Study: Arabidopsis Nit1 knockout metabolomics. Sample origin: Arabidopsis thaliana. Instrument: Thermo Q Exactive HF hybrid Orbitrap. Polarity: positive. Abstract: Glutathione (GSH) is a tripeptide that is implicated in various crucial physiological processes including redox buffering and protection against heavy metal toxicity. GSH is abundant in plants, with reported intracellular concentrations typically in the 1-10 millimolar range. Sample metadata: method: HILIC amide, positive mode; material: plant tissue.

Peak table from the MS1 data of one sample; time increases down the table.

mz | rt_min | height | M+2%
176.0708 | 0.97 | 9.7e5 | -
291.2533 | 0.97 | 8.4e5 | -
242.1390 | 0.97 | 7.5e5 | -
167.1069 | 0.97 | 7.2e5 | -
332.2800 | 0.98 | 3.6e6 | -
217.1073 | 0.98 | 2.7e6 | -
191.1797 | 0.98 | 1.7e6 | -
216.1597 | 0.98 | 1.4e6 | -
239.1281 | 0.98 | 1.3e6 | -
172.1334 | 0.98 | 1.3e6 | -
234.1339 | 0.98 | 1.2e6 | -
153.0912 | 0.98 | 8.3e5 | -
256.1546 | 0.98 | 7.6e5 | -
163.0756 | 0.98 | 7.4e5 | -
306.1915 | 0.98 | 7.2e5 | -
135.1170 | 0.98 | 6.6e5 | -
230.1397 | 0.98 | 5.4e5 | -
438.3795 | 0.98 | 5.4e5 | -
183.0783 | 0.98 | 5.0e5 | -
179.0640 | 0.98 | 1.6e6 | -
420.1782 | 0.98 | 5.3e5 | -
169.0861 | 0.98 | 5.0e5 | -
146.0636 | 0.99 | 2.6e6 | -
130.0653 | 0.99 | 1.5e6 | -
422.3747 | 0.99 | 1.4e6 | -
376.3063 | 0.99 | 1.3e6 | -
390.1673 | 0.99 | 5.1e5 | -
163.1330 | 1.00 | 3.0e6 | -
153.1276 | 1.00 | 1.9e6 | -
197.1175 | 1.00 | 7.5e5 | -
200.2011 | 1.00 | 6.5e5 | -
217.1626 | 1.00 | 6.3e5 | -
171.1382 | 1.00 | 6.1e5 | -
256.2274 | 1.01 | 2.0e6 | 9
225.9783 | 1.01 | 1.2e6 | -
289.2529 | 1.01 | 8.0e5 | -
201.0661 | 1.01 | 7.1e5 | -
285.2541 | 1.01 | 6.3e5 | -
214.1021 | 1.01 | 5.7e5 | -
554.5153 | 1.01 | 5.7e5 | -
228.0869 | 1.01 | 5.6e5 | -
227.9765 | 1.01 | 5.5e5 | -
224.1859 | 1.02 | 2.9e6 | -
258.1340 | 1.02 | 2.5e6 | -
257.2228 | 1.02 | 1.3e6 | -
131.1068 | 1.02 | 1.2e6 | -
116.0530 | 1.02 | 1.1e6 | -
73.0649 | 1.02 | 9.4e5 | -
172.1697 | 1.02 | 9.1e5 | -
149.0599 | 1.02 | 7.7e5 | -
124.0871 | 1.02 | 7.6e5 | -
183.0655 | 1.02 | 5.8e5 | -
318.2279 | 1.02 | 5.7e5 | -
211.0969 | 1.02 | 5.5e5 | -
180.1596 | 1.02 | 3.7e6 | -
107.0704 | 1.02 | 1.8e6 | -
225.1964 | 1.02 | 1.6e6 | -
242.2118 | 1.02 | 9.9e5 | -
109.1013 | 1.02 | 8.8e5 | -
415.2121 | 1.02 | 7.8e5 | -
600.4181 | 1.02 | 5.4e5 | -
136.0759 | 1.02 | 5.3e5 | -
250.1781 | 1.03 | 1.9e6 | -
266.1521 | 1.03 | 1.8e6 | -
211.1696 | 1.03 | 1.8e6 | -
193.1590 | 1.03 | 1.4e6 | -
273.2540 | 1.03 | 1.2e6 | -
175.1484 | 1.03 | 9.1e5 | -
432.2385 | 1.03 | 8.9e5 | -
334.1046 | 1.04 | 4.5e6 | 8
279.0937 | 1.04 | 8.8e5 | -
95.0857 | 1.04 | 7.8e5 | -
277.0840 | 1.04 | 7.0e5 | -
204.1420 | 1.05 | 2.1e6 | -
223.0604 | 1.05 | 1.4e6 | -
130.1592 | 1.05 | 1.4e6 | -
593.2764 | 1.05 | 1.3e6 | -
187.1154 | 1.05 | 1.2e6 | -
146.0602 | 1.05 | 1.2e6 | -
221.0747 | 1.05 | 1.2e6 | -
191.1280 | 1.05 | 1.0e6 | -
203.0817 | 1.05 | 8.0e5 | -
208.1546 | 1.05 | 7.8e5 | -
284.1859 | 1.05 | 6.4e5 | -
115.0755 | 1.05 | 5.5e5 | -
166.1440 | 1.06 | 3.5e6 | -
176.0708 | 1.06 | 1.7e6 | -
183.1018 | 1.06 | 1.5e6 | -
89.0598 | 1.06 | 1.1e6 | -
218.1388 | 1.06 | 9.8e5 | -
363.1598 | 1.06 | 7.6e5 | -
236.0930 | 1.06 | 3.6e6 | -
372.3475 | 1.06 | 2.5e6 | -
92.0370 | 1.06 | 1.2e6 | -
190.1262 | 1.06 | 6.9e5 | -
235.1367 | 1.07 | 1.7e6 | -
142.1228 | 1.07 | 1.4e6 | -
206.0670 | 1.07 | 9.0e5 | -
173.1648 | 1.07 | 7.4e5 | -
275.2156 | 1.08 | 5.4e5 | -
251.1857 | 1.08 | 2.6e6 | -
425.2271 | 1.08 | 1.8e6 | -
403.2450 | 1.08 | 1.6e6 | -
187.1024 | 1.08 | 1.2e6 | -
260.1796 | 1.08 | 8.5e5 | -
201.3365 | 1.08 | 8.1e5 | -
202.9206 | 1.08 | 7.5e5 | -
63.9984 | 1.08 | 7.5e5 | -
96.0810 | 1.08 | 5.7e5 | -
158.0272 | 1.09 | 4.0e6 | -
237.0697 | 1.09 | 1.5e6 | -
246.1636 | 1.09 | 5.1e5 | -
242.1756 | 1.10 | 9.6e5 | -
391.1227 | 1.10 | 9.5e5 | -
77.0390 | 1.10 | 5.5e5 | -
135.1017 | 1.11 | 1.9e6 | -
131.0603 | 1.11 | 9.2e5 | -
277.1187 | 1.11 | 8.5e5 | -
169.1338 | 1.11 | 5.4e5 | -
179.0350 | 1.11 | 3.0e6 | 42
233.1685 | 1.11 | 2.2e6 | -
71.9905 | 1.11 | 1.9e6 | -
124.1122 | 1.11 | 1.9e6 | -
223.0936 | 1.11 | 1.7e6 | -
355.0641 | 1.11 | 1.3e6 | -
226.0665 | 1.11 | 1.3e6 | -
189.1099 | 1.11 | 1.2e6 | -
210.0930 | 1.11 | 1.1e6 | -
118.0686 | 1.11 | 8.7e5 | -
361.1121 | 1.11 | 8.3e5 | -
232.1911 | 1.11 | 5.6e5 | -
200.0179 | 1.11 | 5.2e5 | -
105.0370 | 1.12 | 2.0e6 | -
155.1068 | 1.12 | 1.4e6 | -
98.0602 | 1.12 | 7.4e5 | -
229.1437 | 1.12 | 5.8e5 | -
307.1293 | 1.12 | 5.4e5 | -
461.3639 | 1.12 | 5.2e5 | -
145.0683 | 1.12 | 5.0e5 | -
607.2922 | 1.13 | 4.6e6 | 9
80.0495 | 1.13 | 3.1e6 | -
186.1491 | 1.13 | 2.0e6 | -
109.1014 | 1.13 | 1.9e6 | -
94.0653 | 1.13 | 1.8e6 | -
130.1592 | 1.13 | 1.7e6 | -
146.9804 | 1.13 | 1.2e6 | -
111.1170 | 1.13 | 1.1e6 | -
570.5101 | 1.13 | 9.8e5 | -
272.1859 | 1.13 | 7.8e5 | -
437.3745 | 1.13 | 6.7e5 | -
236.1681 | 1.13 | 6.6e5 | -
332.1399 | 1.13 | 6.3e5 | -
436.1727 | 1.13 | 6.1e5 | -
180.0690 | 1.14 | 3.4e6 | -
146.0635 | 1.14 | 2.3e6 | -
483.3773 | 1.14 | 6.4e5 | -
230.2119 | 1.14 | 2.1e6 | -
132.0560 | 1.15 | 3.4e6 | -
87.0265 | 1.15 | 1.6e6 | -
95.0856 | 1.15 | 7.9e5 | -
110.0966 | 1.15 | 5.6e5 | -
158.1178 | 1.16 | 1.9e6 | -
334.1554 | 1.16 | 1.5e6 | -
304.1450 | 1.16 | 8.9e5 | -
89.0598 | 1.16 | 5.7e5 | -
170.1177 | 1.17 | 2.9e6 | -
307.0971 | 1.17 | 2.3e6 | -
138.1126 | 1.17 | 2.2e6 | -
215.1255 | 1.17 | 2.1e6 | -
231.0997 | 1.17 | 1.5e6 | -
175.1330 | 1.17 | 1.4e6 | -
238.2015 | 1.17 | 9.7e5 | -
505.3904 | 1.17 | 8.1e5 | -
350.0996 | 1.17 | 7.4e5 | -
243.2070 | 1.17 | 5.8e5 | -
116.0708 | 1.17 | 5.6e5 | -
436.3092 | 1.17 | 5.6e5 | -
177.0946 | 1.17 | 2.9e6 | -
559.1928 | 1.17 | 2.2e6 | -
92.0370 | 1.17 | 1.2e6 | -
542.1662 | 1.17 | 1.2e6 | -
448.3379 | 1.17 | 7.4e5 | -
580.1220 | 1.17 | 5.2e5 | -
117.0370 | 1.18 | 4.6e6 | -
244.1911 | 1.18 | 2.0e6 | -
527.4033 | 1.18 | 8.8e5 | -
97.0762 | 1.18 | 7.7e5 | -
417.1548 | 1.18 | 5.0e5 | -
96.0809 | 1.19 | 3.5e6 | -
161.0788 | 1.19 | 3.2e6 | -
195.1241 | 1.19 | 2.7e6 | -
198.0352 | 1.19 | 2.3e6 | -
182.0613 | 1.19 | 1.7e6 | -
154.1229 | 1.19 | 1.6e6 | -
115.0578 | 1.19 | 1.6e6 | -
465.1660 | 1.19 | 1.4e6 | -
177.1057 | 1.19 | 1.3e6 | -
143.0527 | 1.19 | 1.2e6 | -
161.0761 | 1.19 | 1.2e6 | -
112.0758 | 1.19 | 6.8e5 | -
387.1442 | 1.19 | 6.2e5 | -
126.0915 | 1.19 | 2.2e6 | -
275.1249 | 1.19 | 1.5e6 | -
458.3219 | 1.19 | 1.4e6 | -
61.0399 | 1.19 | 7.6e5 | -
430.0984 | 1.19 | 5.8e5 | -
186.1127 | 1.19 | 5.6e5 | -
214.1072 | 1.19 | 5.5e5 | -
147.0475 | 1.20 | 4.4e6 | -
123.1170 | 1.20 | 2.4e6 | -
169.1225 | 1.20 | 1.4e6 | -
107.0857 | 1.20 | 1.0e6 | -
119.0527 | 1.20 | 9.5e5 | -
470.3507 | 1.20 | 7.0e5 | -
115.0755 | 1.20 | 6.5e5 | -
151.1119 | 1.20 | 6.2e5 | -
88.0758 | 1.21 | 4.6e6 | -
102.1279 | 1.21 | 4.0e6 | -
272.2223 | 1.21 | 2.2e6 | -
334.1553 | 1.21 | 2.0e6 | -
336.1081 | 1.21 | 9.6e5 | -
259.0484 | 1.21 | 8.7e5 | -
480.3348 | 1.21 | 7.6e5 | -
243.0743 | 1.22 | 7.0e5 | -
85.0108 | 1.22 | 1.6e6 | -
147.5543 | 1.22 | 1.0e6 | -
145.5777 | 1.22 | 9.8e5 | -
189.0660 | 1.22 | 8.3e5 | -
219.1052 | 1.22 | 6.3e5 | -
147.0605 | 1.23 | 4.6e6 | -
63.9982 | 1.23 | 2.2e6 | -
82.0652 | 1.23 | 2.1e6 | -
145.5806 | 1.23 | 1.7e6 | -
146.5505 | 1.23 | 1.6e6 | -
65.0059 | 1.23 | 1.5e6 | -
81.0336 | 1.23 | 1.4e6 | -
75.0264 | 1.23 | 1.3e6 | -
143.9356 | 1.24 | 1.7e6 | -
148.2396 | 1.24 | 1.5e6 | -
61.0109 | 1.24 | 3.8e6 | -
149.0743 | 1.24 | 1.7e6 | -
144.5952 | 1.24 | 1.0e6 | -
514.3769 | 1.24 | 8.2e5 | -
447.3473 | 1.24 | 7.1e5 | -
141.0005 | 1.25 | 1.8e6 | -
233.1123 | 1.25 | 5.4e5 | -
465.1663 | 1.26 | 2.3e6 | -
495.1771 | 1.26 | 2.1e6 | -
152.1284 | 1.26 | 1.4e6 | -
135.1017 | 1.26 | 1.3e6 | -
320.1418 | 1.26 | 1.0e6 | -
158.0602 | 1.26 | 9.8e5 | -
117.0912 | 1.26 | 6.3e5 | -
186.1127 | 1.26 | 6.2e5 | -
77.0389 | 1.26 | 5.6e5 | -
157.0836 | 1.26 | 7.8e5 | -
243.0535 | 1.26 | 7.5e5 | -
250.1553 | 1.26 | 7.3e5 | -
409.1878 | 1.26 | 6.6e5 | -
615.4562 | 1.27 | 1.2e6 | -
188.0709 | 1.27 | 5.2e5 | -
797.5177 | 1.27 | 5.1e5 | -
266.1730 | 1.28 | 2.5e6 | -
144.9824 | 1.28 | 2.4e6 | -
512.1559 | 1.28 | 1.7e6 | -
282.1470 | 1.28 | 1.5e6 | -
380.1104 | 1.28 | 1.5e6 | -
289.2486 | 1.28 | 1.4e6 | -
613.4832 | 1.28 | 1.1e6 | -
180.1749 | 1.28 | 9.8e5 | -
61.0464 | 1.28 | 9.1e5 | -
208.1698 | 1.28 | 8.7e5 | -
61.0474 | 1.28 | 6.7e5 | -
536.3908 | 1.28 | 6.4e5 | -
335.2585 | 1.29 | 7.8e5 | -
138.0552 | 1.29 | 7.8e5 | -
435.1556 | 1.29 | 7.1e5 | -
225.1854 | 1.29 | 5.4e5 | -
334.1045 | 1.29 | 5.4e5 | -
585.4522 | 1.29 | 4.6e6 | -
149.0633 | 1.29 | 3.8e6 | 5
785.4610 | 1.29 | 2.1e6 | 15
637.4691 | 1.29 | 1.1e6 | -
84.9459 | 1.29 | 8.3e5 | -
166.0501 | 1.29 | 6.5e5 | -
103.0868 | 1.29 | 6.4e5 | -
307.2272 | 1.29 | 6.2e5 | -
769.4867 | 1.30 | 1.8e6 | 11
74.0602 | 1.30 | 7.0e5 | -
558.4037 | 1.30 | 5.5e5 | -
236.1140 | 1.31 | 4.3e6 | 10
542.1664 | 1.31 | 2.3e6 | -
191.0817 | 1.31 | 2.2e6 | -
92.0370 | 1.31 | 1.3e6 | -
659.4824 | 1.31 | 1.2e6 | -
580.4168 | 1.31 | 8.3e5 | -
172.0970 | 1.31 | 8.1e5 | -
559.1932 | 1.31 | 7.6e5 | -
227.1758 | 1.31 | 5.3e5 | -
218.1213 | 1.31 | 5.3e5 | -
681.4961 | 1.32 | 6.3e5 | -
166.0977 | 1.32 | 6.0e5 | -
162.0762 | 1.32 | 5.5e5 | -
252.1574 | 1.32 | 5.1e5 | -
405.0796 | 1.33 | 1.9e6 | -
436.1729 | 1.33 | 1.4e6 | -
174.1491 | 1.33 | 5.5e5 | -
162.0551 | 1.33 | 5.4e5 | -
383.0978 | 1.34 | 1.7e6 | -
100.0289 | 1.34 | 8.7e5 | -
209.1175 | 1.34 | 7.8e5 | -
100.0310 | 1.34 | 5.1e5 | -
406.1623 | 1.35 | 3.0e6 | -
381.1658 | 1.35 | 2.7e6 | -
378.1300 | 1.35 | 2.4e6 | -
84.0252 | 1.35 | 1.2e6 | -
304.0822 | 1.35 | 1.2e6 | -
305.0902 | 1.35 | 8.1e5 | -
84.0268 | 1.35 | 7.0e5 | -
361.1035 | 1.35 | 5.9e5 | -
452.1821 | 1.36 | 2.6e6 | -
495.1766 | 1.36 | 2.1e6 | -
380.1609 | 1.36 | 1.8e6 | -
512.2034 | 1.36 | 1.8e6 | -
453.3692 | 1.36 | 1.5e6 | -
135.0475 | 1.36 | 1.5e6 | -
202.1440 | 1.36 | 1.4e6 | -
464.1584 | 1.36 | 6.5e5 | -
222.0983 | 1.36 | 5.0e5 | -
229.1550 | 1.36 | 3.8e6 | -
237.0872 | 1.36 | 3.5e6 | -
124.1123 | 1.36 | 1.9e6 | -
184.1335 | 1.36 | 1.7e6 | -
153.0912 | 1.36 | 1.5e6 | -
210.1103 | 1.36 | 1.3e6 | -
125.0962 | 1.36 | 1.2e6 | -
129.1023 | 1.36 | 9.4e5 | -
258.1703 | 1.36 | 6.9e5 | -
123.1170 | 1.36 | 6.5e5 | -
165.1125 | 1.36 | 6.4e5 | -
176.0708 | 1.36 | 6.0e5 | -
214.0803 | 1.36 | 5.9e5 | -
135.0806 | 1.36 | 5.6e5 | -
289.1338 | 1.36 | 5.5e5 | -
218.1212 | 1.36 | 5.4e5 | -
142.1228 | 1.37 | 4.4e6 | -
482.1928 | 1.37 | 3.1e6 | -
137.0599 | 1.37 | 1.5e6 | -
152.1071 | 1.37 | 1.3e6 | -
107.0857 | 1.37 | 1.2e6 | -
219.0767 | 1.37 | 1.2e6 | -
468.1770 | 1.37 | 1.1e6 | -
334.0923 | 1.37 | 8.5e5 | -
96.0445 | 1.37 | 7.2e5 | -
303.1234 | 1.37 | 6.0e5 | -
214.1018 | 1.37 | 5.4e5 | -
335.1004 | 1.38 | 3.9e6 | -
351.1548 | 1.38 | 3.1e6 | -
80.7792 | 1.38 | 2.8e6 | -
328.0795 | 1.38 | 2.4e6 | -
80.7807 | 1.38 | 2.1e6 | -
86.0601 | 1.38 | 1.7e6 | -
76.5226 | 1.38 | 1.5e6 | -
76.5240 | 1.38 | 1.2e6 | -
320.1396 | 1.38 | 1.1e6 | -
333.1335 | 1.38 | 8.4e5 | -
364.1147 | 1.38 | 7.8e5 | -
128.1071 | 1.38 | 7.7e5 | -
394.1256 | 1.38 | 6.4e5 | -
402.1403 | 1.38 | 5.9e5 | -
147.0765 | 1.38 | 5.2e5 | -
230.1404 | 1.38 | 5.1e5 | -
316.2125 | 1.38 | 5.0e5 | -
97.0398 | 1.38 | 3.4e6 | -
156.1021 | 1.38 | 2.8e6 | -
358.0899 | 1.38 | 2.0e6 | -
174.1127 | 1.38 | 1.6e6 | -
148.0251 | 1.38 | 1.4e6 | -
84.0251 | 1.38 | 1.2e6 | -
84.0267 | 1.38 | 8.8e5 | -
88.2817 | 1.38 | 7.9e5 | -
139.0755 | 1.38 | 7.4e5 | -
77.0390 | 1.38 | 6.1e5 | -
118.0653 | 1.39 | 1.7e6 | -
60.0447 | 1.39 | 1.3e6 | -
144.9823 | 1.40 | 3.6e6 | -
358.2229 | 1.40 | 1.5e6 | -
194.0672 | 1.40 | 1.0e6 | -
579.5353 | 1.40 | 6.0e5 | -
88.0758 | 1.41 | 3.2e6 | -
386.1087 | 1.41 | 2.0e6 | -
631.1431 | 1.41 | 1.6e6 | 13
540.1801 | 1.41 | 1.2e6 | -
162.0585 | 1.41 | 1.1e6 | -
539.1727 | 1.41 | 9.1e5 | -
84.0445 | 1.41 | 8.1e5 | -
615.1690 | 1.41 | 7.4e5 | -
510.1697 | 1.41 | 5.7e5 | -
89.0598 | 1.41 | 5.7e5 | -
451.1506 | 1.41 | 5.6e5 | -
